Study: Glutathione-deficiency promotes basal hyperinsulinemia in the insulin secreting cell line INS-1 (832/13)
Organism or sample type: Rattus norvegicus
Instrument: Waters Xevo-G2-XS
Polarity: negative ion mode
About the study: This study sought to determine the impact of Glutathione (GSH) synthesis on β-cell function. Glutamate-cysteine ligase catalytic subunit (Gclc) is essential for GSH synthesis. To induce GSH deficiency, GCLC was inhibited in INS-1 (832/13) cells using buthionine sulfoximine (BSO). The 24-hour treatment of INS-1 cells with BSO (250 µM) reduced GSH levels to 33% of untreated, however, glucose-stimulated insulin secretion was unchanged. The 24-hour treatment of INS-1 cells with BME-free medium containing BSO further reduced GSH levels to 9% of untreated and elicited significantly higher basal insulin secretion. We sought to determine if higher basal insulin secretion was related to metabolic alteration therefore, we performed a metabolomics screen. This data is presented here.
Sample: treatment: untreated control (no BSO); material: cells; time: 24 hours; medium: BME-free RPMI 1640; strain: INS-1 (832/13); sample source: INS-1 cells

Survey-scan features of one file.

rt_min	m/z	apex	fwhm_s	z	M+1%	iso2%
2.73	196.029	5.8e3	14	-	-	-
2.75	582.319	1.6e4	9	1	29	-
2.75	267.063	5.6e3	5	-	-	-
2.75	893.555	1.2e4	9	1	58	-
2.75	508.569	8.8e3	3	-	-	-
2.75	342.077	6.9e3	57	1	31	47
2.76	558.568	1.4e4	3	-	-	-
2.76	658.418	1.0e4	2	-	-	-
2.76	483.271	5.6e4	2	1	18	-
2.76	283.263	1.8e4	4	1	13	-
2.76	311.168	1.5e4	31	-	-	-
2.76	267.067	5.7e3	3	-	-	-
2.77	895.568	1.1e4	10	1	51	-
2.77	713.561	7.8e3	3	-	-	-
2.77	763.551	6.0e3	3	-	-	-
2.77	285.127	5.7e3	3	-	-	-
2.77	935.567	5.5e3	10	1	68	-
2.77	556.556	2.2e4	4	-	-	-
2.78	506.554	2.0e4	4	-	-	-
2.78	867.540	2.0e4	8	-	-	-
2.78	663.568	9.0e3	7	1	44	-
2.78	399.101	6.9e3	7	-	-	-
2.78	473.145	8.7e3	8	-	-	-
2.79	281.247	2.0e4	6	-	-	-
2.79	908.542	1.8e4	9	-	-	-
2.79	870.557	1.5e4	10	-	-	-
2.79	332.058	1.5e4	22	-	-	-
2.79	307.111	1.1e4	3	1	23	-
2.79	544.317	2.2e4	6	1	25	31
2.80	687.543	2.8e4	3	1	35	-
2.80	737.533	2.5e4	3	1	41	36
2.80	685.528	2.1e4	2	1	39	-
2.80	494.324	1.9e4	5	-	-	-
2.80	735.521	1.6e4	2	1	45	-
2.80	909.552	7.0e4	8	1	46	-
2.80	907.537	3.6e4	8	-	-	-
2.80	911.566	3.5e4	9	1	41	21
2.80	869.551	3.1e4	9	-	-	-
2.80	251.078	1.4e4	7	-	-	-
2.80	492.311	1.0e4	3	-	-	-
2.80	747.500	7.3e3	14	1	55	-
2.80	431.148	7.0e3	55	-	-	-
2.80	897.571	7.0e3	6	-	-	-
2.81	885.850	3.4e4	6	-	-	-
2.81	868.546	1.1e4	9	-	-	-
2.81	806.497	7.1e3	17	-	-	-
2.82	542.301	1.1e4	6	1	33	-
2.82	884.075	7.5e3	5	-	-	-
2.82	809.517	5.7e3	17	-	-	-
2.82	883.838	4.3e4	6	1	5	-
2.82	376.079	2.2e4	7	-	-	-
2.82	843.538	1.3e4	8	1	61	-
2.82	378.078	7.3e3	8	1	25	-
2.82	897.558	6.9e3	6	-	-	-
2.83	871.541	2.0e4	8	1	44	25
2.83	832.513	1.3e4	16	-	-	-
2.83	811.533	1.0e4	13	-	-	-
2.83	530.534	3.7e4	3	-	-	-
2.83	480.708	1.0e4	5	-	-	-
2.83	530.721	7.0e3	3	-	-	-
2.83	540.177	6.0e3	16	-	-	-
2.84	588.259	6.3e3	4	-	-	-
2.84	480.532	3.9e4	5	1	6	-
2.84	810.530	2.2e4	14	-	-	-
2.84	469.139	1.5e4	58	-	-	-
2.84	255.232	1.5e4	5	1	18	-
2.85	857.815	1.7e4	5	-	-	-
2.85	856.509	1.5e4	8	-	-	-
2.85	808.512	1.2e4	24	-	-	-
2.85	582.235	9.5e3	5	1	32	-
2.85	782.499	5.8e3	14	-	-	-
2.85	242.959	1.0e4	4	-	-	-
2.86	492.308	7.0e3	3	-	-	-
2.86	584.244	6.4e3	7	1	32	-
2.86	119.035	8.1e4	9	1	5	-
2.86	527.294	1.4e4	6	-	-	-
2.87	855.505	3.0e4	8	-	-	-
2.87	162.271	2.7e4	4	-	-	-
2.87	500.503	7.6e3	2	-	-	-
2.87	232.925	7.5e3	2	-	-	-
2.87	516.287	1.2e4	5	1	24	32
2.87	478.515	5.7e3	5	-	-	-
2.88	466.294	1.3e4	6	1	28	-
2.88	862.557	1.5e4	14	-	-	-
2.88	157.035	8.3e3	5	-	-	-
2.89	538.264	2.1e4	5	1	26	32
2.89	329.191	1.0e4	2	-	-	-
2.89	699.497	7.4e3	25	1	42	-
2.90	861.549	2.7e4	9	-	-	-
2.90	199.953	1.5e4	42	-	-	-
2.90	498.262	6.1e3	5	1	34	-
2.91	831.502	1.4e4	9	-	-	-
2.91	536.251	1.2e4	5	1	28	-
2.91	248.970	1.1e4	4	-	-	-
2.91	502.273	4.4e4	3	1	20	-
2.91	255.212	7.4e3	2	-	-	-
2.92	330.918	1.6e4	30	-	-	-
2.92	248.970	1.1e4	4	-	-	-
2.92	241.964	7.0e3	28	-	-	-
2.92	346.935	6.1e3	27	-	-	-
2.92	829.487	5.6e3	9	-	-	-
2.93	266.996	7.6e3	25	-	-	-
2.93	332.915	7.3e3	30	-	-	-
2.93	278.934	6.8e3	5	-	-	-
2.93	234.929	6.9e3	29	-	-	-
2.93	313.908	5.8e3	36	-	-	-
2.94	833.517	5.3e4	9	-	-	-
2.94	476.276	3.3e4	5	1	24	-
2.94	464.312	1.8e4	3	1	24	-
2.94	242.959	1.3e4	4	-	-	-
2.94	602.302	1.2e4	2	1	37	-
2.94	552.307	1.1e4	2	1	30	-
2.94	398.265	1.0e4	7	1	29	-
2.95	197.956	3.2e4	42	-	-	-
2.95	298.069	9.5e3	6	-	-	-
2.95	604.309	7.5e3	3	-	-	-
2.95	554.315	6.2e3	1	1	32	-
2.95	235.077	5.9e3	2	-	-	-
2.95	510.235	8.2e3	4	1	26	-
2.95	406.901	8.0e3	28	-	-	-
2.95	300.067	7.5e3	29	-	-	-
2.96	578.302	5.3e4	2	1	27	44
2.96	302.928	3.3e4	13	-	-	-
2.96	529.309	1.5e4	2	-	-	-
2.96	462.297	1.4e4	2	1	25	-
2.96	200.951	9.6e3	43	-	-	-
2.96	356.915	6.8e3	18	-	-	-
2.96	659.466	6.4e3	17	-	-	-
2.96	275.933	5.6e3	6	-	-	-
2.97	307.109	1.3e4	3	1	20	-
2.97	282.956	8.6e3	9	-	-	-
2.98	450.261	1.9e4	5	1	21	-
2.98	807.503	1.6e4	9	-	-	-
2.98	314.905	9.9e3	25	-	-	-
2.98	805.488	7.9e3	10	-	-	-
2.99	436.283	2.6e4	2	1	23	-
2.99	910.575	8.2e3	3	-	-	-
2.99	301.931	1.5e4	32	-	-	-
2.99	908.565	6.6e3	3	-	-	-
3.00	494.324	6.1e3	2	-	-	-
3.00	544.314	5.8e3	3	-	-	-
3.01	554.302	3.8e4	2	1	26	-
3.01	504.308	3.7e4	2	1	24	-
3.01	950.577	6.8e3	3	1	58	-
3.01	310.092	1.4e4	13	-	-	-
3.01	348.065	9.4e3	17	1	21	-
3.01	952.591	8.8e3	3	1	48	-
3.01	332.067	6.9e3	6	-	-	-
3.02	346.069	2.7e4	15	-	-	-
3.02	306.097	6.3e3	21	-	-	-
3.02	928.592	1.4e4	3	1	50	17
3.02	926.577	1.1e4	3	1	51	-
3.04	528.288	3.8e4	3	1	25	-
3.04	924.565	9.3e3	3	1	54	-
3.04	529.288	9.0e3	4	-	-	-
3.04	248.970	8.6e3	12	-	-	-
3.04	292.206	6.4e3	4	-	-	-
3.06	524.277	2.7e4	2	1	27	-
3.06	526.290	8.5e3	3	1	29	-
3.06	275.933	5.6e3	5	-	-	-
3.07	500.277	6.2e4	2	1	22	-
3.07	276.930	2.5e4	34	-	-	-
3.07	318.887	6.0e3	32	-	-	-
3.08	257.924	2.8e4	33	-	-	-
3.08	259.921	1.9e4	33	-	-	-
3.08	260.919	1.3e4	33	-	-	-
3.08	480.308	7.9e4	2	-	-	-
3.08	836.544	5.6e4	5	1	38	26
3.08	140.984	4.4e4	8	-	-	-
3.08	302.957	3.2e4	4	-	-	-
3.08	380.905	2.5e4	32	1	24	15
3.08	95.933	2.0e4	8	-	-	-
3.08	140.256	1.8e4	4	-	-	-
3.08	296.099	1.3e4	7	-	-	-
3.08	502.274	1.3e4	3	-	-	-
3.08	379.908	1.1e4	32	-	-	-
3.08	265.046	1.1e4	8	-	-	-
3.08	344.974	7.4e3	33	-	-	-
3.08	303.927	6.8e3	29	-	-	-
3.08	304.954	6.5e3	5	-	-	-
3.09	810.528	2.6e4	6	1	43	-
3.10	478.293	4.1e4	2	-	-	-
3.10	404.940	1.2e4	32	-	-	-
3.10	362.894	6.8e3	32	-	-	-
3.10	893.554	7.6e3	2	-	-	-
3.11	224.067	7.3e3	2	-	-	-
3.11	812.542	8.6e3	7	1	36	19
3.11	258.056	8.0e3	4	-	-	-
3.11	895.565	6.9e3	3	1	52	74
3.12	869.554	1.7e4	3	1	46	-
3.12	476.275	1.0e4	2	1	29	-
3.12	786.527	6.5e3	6	1	43	-
3.13	302.928	3.1e4	16	-	-	-
3.13	867.541	1.2e4	2	1	54	-
3.13	909.551	4.6e4	2	1	47	-
3.13	907.534	1.8e4	3	1	54	-
3.13	285.127	8.6e3	3	-	-	-
3.14	452.276	3.5e4	2	1	21	3
3.14	911.564	2.8e4	3	1	38	23
3.14	883.838	1.9e4	2	-	-	-
